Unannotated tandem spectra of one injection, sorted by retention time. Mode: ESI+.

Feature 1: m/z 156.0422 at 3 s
abundant (>30%): m/z 156.0421,113.9640,72.9378,131.9743
less abundant (5-30%): m/z 90.9482,74.0970,130.0630,115.9643,108.9584,114.9651,132.9765
low abundance (<5%): m/z 73.9381,74.9381,133.9750,55.9348,56.9153

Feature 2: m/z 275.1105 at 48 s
abundant (>30%): m/z 275.1100
less abundant (5-30%): m/z 83.0609,158.9126,129.1021,72.0815

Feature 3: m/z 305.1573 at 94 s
abundant (>30%): m/z 305.1569
less abundant (5-30%): m/z 216.1193,167.1015,157.9570

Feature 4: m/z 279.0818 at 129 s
abundant (>30%): m/z 279.0813,151.0340
less abundant (5-30%): m/z 173.0184,149.0188,105.1174

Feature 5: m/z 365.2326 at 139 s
abundant (>30%): m/z 365.2320
less abundant (5-30%): m/z 157.1012,329.2099,86.0970,311.2014,293.1895,157.1340,95.0860,93.0703,131.0858,105.0704,183.1168,70.0658,145.1009,107.0857,159.1176,312.2055,169.1015,81.0703
low abundance (<5%): m/z 201.1281,265.1933,119.0859,281.1887,163.1111,185.1304,211.1465,209.1487,247.1454,171.1169,92.9344,84.0055,79.0341

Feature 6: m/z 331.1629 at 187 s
abundant (>30%): m/z 331.1623
less abundant (5-30%): m/z 313.2158,145.1013,295.2055,163.1124
low abundance (<5%): m/z 105.0701,109.1011

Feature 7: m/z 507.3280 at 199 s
abundant (>30%): m/z 507.3299
less abundant (5-30%): m/z 86.0968,397.8772,140.0678,67.9501

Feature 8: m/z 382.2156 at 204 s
abundant (>30%): m/z 180.1019
less abundant (5-30%): m/z 226.0444
low abundance (<5%): m/z 181.1054

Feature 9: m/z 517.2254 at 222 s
abundant (>30%): m/z 517.2248
less abundant (5-30%): m/z 389.1779
low abundance (<5%): m/z 515.4265,181.0281,70.0299

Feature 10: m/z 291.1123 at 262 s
abundant (>30%): m/z 289.0968,291.1125

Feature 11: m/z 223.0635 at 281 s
abundant (>30%): m/z 223.0634
less abundant (5-30%): m/z 214.1116,56.9656,95.0861,162.0914,81.0704,195.1171,209.0112,215.1191,181.1020,206.1137,69.0704,91.0584

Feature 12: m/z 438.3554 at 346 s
abundant (>30%): m/z 109.1015,95.0866,123.1173,121.1009,81.0703,93.0700,156.8207,54.9223

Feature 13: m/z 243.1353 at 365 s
abundant (>30%): m/z 243.1358
low abundance (<5%): m/z 105.0701

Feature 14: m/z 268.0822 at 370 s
abundant (>30%): m/z 268.0818
less abundant (5-30%): m/z 212.0196,211.0122,220.0789,107.9958,130.8663

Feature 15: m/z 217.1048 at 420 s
abundant (>30%): m/z 217.1045
less abundant (5-30%): m/z 80.9483,169.9994,111.0445,112.9736,107.0861,109.1434
low abundance (<5%): m/z 51.0353

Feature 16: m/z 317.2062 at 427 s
abundant (>30%): m/z 317.2065,62.9824
less abundant (5-30%): m/z 104.9926,64.0057

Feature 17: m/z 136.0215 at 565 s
abundant (>30%): m/z 136.0215
low abundance (<5%): m/z 109.0762

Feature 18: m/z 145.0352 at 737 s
abundant (>30%): m/z 122.0194
less abundant (5-30%): m/z 84.9602,121.9663,97.0080
low abundance (<5%): m/z 145.0352,102.9706

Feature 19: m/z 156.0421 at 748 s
abundant (>30%): m/z 113.9640,72.9378,156.0421,131.9743,90.9482
less abundant (5-30%): m/z 74.0970,130.0627,115.9643,108.9584,114.9664,132.9761,73.9383
low abundance (<5%): m/z 133.9746,149.9847,74.9380

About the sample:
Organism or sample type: Rattus norvegicus
Acquired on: Q Exactive
Sample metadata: latitude and longitude as deposited: 42.06 N, 87.67 W; strain: Sprague Dawley; material: feces; time: time point 3; sleep: sleep deprivation; treatment: control diet; extract: methanol-water methanol-water (1:1); method: C18 reverse phase, positive mode, Q Exactive
Project: ONR Primary - Stool and Plasma
MassIVE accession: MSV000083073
